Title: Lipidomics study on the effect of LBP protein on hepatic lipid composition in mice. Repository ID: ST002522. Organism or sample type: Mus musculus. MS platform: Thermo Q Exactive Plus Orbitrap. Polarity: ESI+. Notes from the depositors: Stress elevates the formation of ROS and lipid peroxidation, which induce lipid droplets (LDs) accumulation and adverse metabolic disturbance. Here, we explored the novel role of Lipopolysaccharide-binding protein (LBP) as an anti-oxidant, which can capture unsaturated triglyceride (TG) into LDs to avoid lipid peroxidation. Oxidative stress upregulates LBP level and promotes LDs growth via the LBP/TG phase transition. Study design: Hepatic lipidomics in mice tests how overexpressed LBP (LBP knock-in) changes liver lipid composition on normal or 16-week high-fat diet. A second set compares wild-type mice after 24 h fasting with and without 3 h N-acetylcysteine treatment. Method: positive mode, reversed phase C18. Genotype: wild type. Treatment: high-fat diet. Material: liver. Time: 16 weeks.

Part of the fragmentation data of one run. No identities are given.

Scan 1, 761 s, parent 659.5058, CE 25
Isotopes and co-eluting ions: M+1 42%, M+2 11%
89.061 <33> / 133.087 <49> / 227.272 <53> / 477.880 <28> / 659.502 <100>

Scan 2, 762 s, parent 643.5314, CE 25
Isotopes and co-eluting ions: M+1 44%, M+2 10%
160.874 <1> / 160.891 <1> / 303.230 <1> / 337.275 <1> / 341.308 <1> / 359.257 <1> / 643.527 <100>

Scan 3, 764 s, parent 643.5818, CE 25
160.874 <68> / 160.890 <61> / 303.228 <36> / 337.274 <89> / 341.310 <64> / 359.257 <100> / 363.283 <38>

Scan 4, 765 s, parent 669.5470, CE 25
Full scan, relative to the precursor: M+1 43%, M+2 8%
100.083 <1> / 110.926 <1> / 230.203 <1> / 235.750 <1> / 337.275 <1> / 359.256 <1> / 361.022 <1> / 367.322 <1> / 389.306 <1> / 669.545 <100>

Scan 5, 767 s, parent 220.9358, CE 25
81.071 <2> / 90.978 <100> / 95.086 <2> / 109.065 <2> / 175.112 <2> / 203.109 <4> / 203.146 <2> / 203.180 <3>

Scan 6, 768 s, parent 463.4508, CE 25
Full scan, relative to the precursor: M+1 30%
115.858 <1> / 115.868 <1> / 407.388 <1> / 463.450 <100>

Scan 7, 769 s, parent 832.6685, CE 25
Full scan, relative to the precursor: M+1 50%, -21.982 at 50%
184.074 <1> / 208.156 <1> / 208.181 <1> / 832.666 <100>

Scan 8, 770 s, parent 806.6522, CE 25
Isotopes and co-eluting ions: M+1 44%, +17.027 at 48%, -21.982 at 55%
89.625 <3> / 184.074 <6> / 201.653 <1> / 806.651 <100>

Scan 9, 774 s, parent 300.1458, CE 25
75.034 <1> / 81.071 <1> / 86.104 <1> / 89.061 <2> / 97.103 <1> / 110.915 <1> / 133.086 <2> / 234.961 <2> / 265.216 <2> / 283.188 <1> / 300.146 <100>

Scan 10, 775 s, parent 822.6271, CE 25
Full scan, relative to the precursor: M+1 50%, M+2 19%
75.905 <3> / 184.074 <5> / 386.044 <3> / 549.493 <6> / 555.565 <3> / 611.255 <3> / 711.941 <4> / 822.624 <100>

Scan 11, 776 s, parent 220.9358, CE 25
90.977 <100> / 93.070 <3> / 95.050 <2> / 95.086 <2> / 147.080 <2> / 161.097 <3> / 161.133 <3> / 175.112 <3> / 179.108 <2> / 203.144 <2> / 203.180 <3>

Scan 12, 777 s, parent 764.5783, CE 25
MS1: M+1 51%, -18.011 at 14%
102.129 <100> / 288.975 <4> / 337.974 <4> / 604.901 <4> / 623.503 <5>

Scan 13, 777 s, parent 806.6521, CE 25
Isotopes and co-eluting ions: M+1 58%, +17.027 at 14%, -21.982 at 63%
89.625 <3> / 184.074 <5> / 201.652 <1> / 806.651 <100>

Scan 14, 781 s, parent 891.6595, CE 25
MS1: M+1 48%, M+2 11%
84.953 <3> / 86.097 <14> / 146.982 <7> / 640.603 <88> / 764.596 <100> / 823.669 <98>

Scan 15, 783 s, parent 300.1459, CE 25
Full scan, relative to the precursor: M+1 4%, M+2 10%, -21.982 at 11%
75.034 <2> / 81.071 <1> / 89.061 <3> / 110.932 <1> / 133.086 <2> / 148.922 <1> / 265.145 <2> / 265.217 <2> / 300.146 <100>

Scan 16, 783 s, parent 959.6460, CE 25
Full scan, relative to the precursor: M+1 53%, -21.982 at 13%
84.953 <4> / 86.097 <15> / 104.108 <4> / 146.983 <8> / 297.225 <2> / 313.963 <6> / 340.950 <2> / 491.477 <2> / 640.603 <77> / 641.607 <2> / 764.596 <100> / 765.595 <3> / 823.670 <89> / 823.851 <3> / 891.628 <3> / 913.561 <8>

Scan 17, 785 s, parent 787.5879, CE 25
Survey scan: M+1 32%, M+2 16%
86.097 <3> / 110.929 <3> / 183.978 <2> / 184.074 <100> / 787.590 <52>

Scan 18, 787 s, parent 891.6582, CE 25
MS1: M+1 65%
84.953 <3> / 86.097 <14> / 146.982 <8> / 168.023 <3> / 229.990 <3> / 278.937 <3> / 640.602 <78> / 764.439 <5> / 764.595 <100> / 771.607 <6> / 823.670 <86>

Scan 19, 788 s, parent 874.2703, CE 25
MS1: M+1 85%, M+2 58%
172.977 <66> / 230.782 <100> / 266.102 <60> / 422.484 <67> / 472.542 <60> / 720.673 <64> / 789.419 <78> / 830.956 <66>

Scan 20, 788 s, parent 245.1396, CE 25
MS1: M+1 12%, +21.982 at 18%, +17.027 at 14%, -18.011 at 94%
81.071 <9> / 83.086 <18> / 90.977 <11> / 93.071 <9> / 97.102 <40> / 107.086 <19> / 110.928 <9> / 111.081 <11> / 119.087 <10> / 121.102 <13> / 125.097 <90> / 129.055 <9> / 133.102 <13> / 139.076 <10> / 143.071 <10> / 143.108 <10> / 147.117 <12> / 153.093 <10> / 157.087 <8> / 161.133 <10> / 164.998 <8> / 171.102 <13> / 175.150 <12> / 177.989 <8> / 185.080 <10> / 189.113 <100> / 203.129 <13> / 226.125 <8> / 227.128 <19> / 227.185 <11> / 245.138 <96>

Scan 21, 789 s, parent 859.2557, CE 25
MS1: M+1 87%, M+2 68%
85.960 <53> / 110.928 <64> / 229.773 <72> / 297.833 <55> / 580.537 <58> / 798.622 <100>

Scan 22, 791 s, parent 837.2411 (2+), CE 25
75.085 <11> / 78.200 <10> / 88.113 <100> / 91.059 <17> / 167.057 <14> / 184.074 <23> / 225.042 <11> / 225.633 <11> / 229.086 <18> / 239.095 <24> / 240.096 <20> / 241.093 <21> / 242.091 <11> / 299.063 <25> / 300.064 <20> / 301.061 <35> / 301.550 <19> / 302.061 <18> / 315.230 <12> / 355.070 <32> / 356.071 <43> / 357.070 <75> / 358.072 <57> / 359.070 <24> / 361.027 <18> / 621.914 <14> / 651.537 <32> / 754.213 <11> / 777.603 <20> / 1016.717 <13>

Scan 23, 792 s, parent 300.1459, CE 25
89.061 <3> / 133.087 <2> / 247.171 <1> / 265.183 <3> / 300.146 <100>

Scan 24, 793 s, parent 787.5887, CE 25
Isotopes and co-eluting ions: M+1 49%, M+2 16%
86.097 <3> / 182.123 <3> / 184.074 <88> / 185.077 <4> / 229.090 <3> / 242.889 <2> / 709.662 <3> / 787.588 <100>

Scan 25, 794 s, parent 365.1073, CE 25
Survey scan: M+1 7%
90.977 <3> / 113.921 <2> / 203.053 <3> / 224.242 <2> / 365.105 <100>

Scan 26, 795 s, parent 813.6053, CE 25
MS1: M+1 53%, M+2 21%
184.074 <100> / 292.784 <6> / 321.883 <6> / 503.057 <6> / 813.607 <98>

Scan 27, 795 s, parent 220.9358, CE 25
90.978 <100> / 95.087 <2> / 119.086 <2> / 121.102 <3> / 133.102 <2> / 147.118 <2> / 161.098 <3> / 175.114 <3> / 179.108 <2> / 203.109 <2> / 203.181 <2>

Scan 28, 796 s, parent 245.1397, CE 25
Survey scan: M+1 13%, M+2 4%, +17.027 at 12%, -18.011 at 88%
81.071 <13> / 83.049 <8> / 83.086 <21> / 97.102 <43> / 107.086 <16> / 111.045 <10> / 111.081 <13> / 119.086 <12> / 125.097 <86> / 133.102 <14> / 143.071 <8> / 143.107 <13> / 147.117 <10> / 153.092 <12> / 163.149 <9> / 171.102 <19> / 175.095 <9> / 189.113 <94> / 203.128 <16> / 227.128 <19> / 245.138 <100>

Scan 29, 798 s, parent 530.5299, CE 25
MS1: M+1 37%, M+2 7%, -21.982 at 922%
90.977 <1> / 109.102 <1> / 144.874 <1> / 254.302 <1> / 266.168 <1> / 341.269 <1> / 404.338 <1> / 491.750 <1> / 495.409 <1> / 530.529 <100>

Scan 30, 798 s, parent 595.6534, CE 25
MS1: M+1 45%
88.113 <100> / 226.857 <3> / 508.547 <45>

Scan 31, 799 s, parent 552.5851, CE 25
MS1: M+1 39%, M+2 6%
496.275 <3> / 508.547 <100>

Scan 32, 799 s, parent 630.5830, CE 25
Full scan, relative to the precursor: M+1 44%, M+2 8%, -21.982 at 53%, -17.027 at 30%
157.638 <1> / 630.582 <100>

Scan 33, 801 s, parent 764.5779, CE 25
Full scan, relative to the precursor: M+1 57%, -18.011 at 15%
102.128 <100> / 105.914 <3> / 382.784 <3> / 392.155 <3> / 623.503 <4>

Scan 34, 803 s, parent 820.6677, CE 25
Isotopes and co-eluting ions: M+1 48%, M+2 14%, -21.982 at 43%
184.074 <1> / 205.157 <1> / 231.240 <1> / 820.666 <100>

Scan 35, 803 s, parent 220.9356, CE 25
90.978 <100> / 93.071 <2> / 95.086 <3> / 111.044 <2> / 133.102 <3> / 137.096 <2> / 175.112 <3> / 203.107 <3> / 203.179 <3>

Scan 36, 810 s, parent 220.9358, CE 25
90.978 <100> / 109.066 <3> / 133.103 <2> / 151.113 <2> / 161.097 <2> / 175.113 <4> / 175.150 <3> / 203.108 <4> / 203.143 <3> / 203.180 <3>

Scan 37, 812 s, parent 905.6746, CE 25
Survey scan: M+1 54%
86.097 <13> / 93.073 <3> / 146.982 <8> / 614.625 <2> / 654.619 <95> / 778.611 <100> / 837.685 <94> / 887.586 <2>

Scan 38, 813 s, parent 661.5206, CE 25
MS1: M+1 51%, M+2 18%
140.653 <63> / 229.573 <100> / 283.980 <72> / 661.516 <99>

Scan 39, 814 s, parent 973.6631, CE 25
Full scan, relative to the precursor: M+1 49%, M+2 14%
86.098 <13> / 93.074 <3> / 104.108 <3> / 146.983 <8> / 313.962 <7> / 632.639 <2> / 654.495 <3> / 654.620 <81> / 655.613 <2> / 778.448 <4> / 778.612 <100> / 778.781 <2> / 779.605 <3> / 837.686 <95> / 905.649 <3> / 927.579 <7>

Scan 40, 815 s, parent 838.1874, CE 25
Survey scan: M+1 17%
86.097 <14> / 146.982 <11> / 614.627 <2> / 654.619 <100> / 778.611 <83>
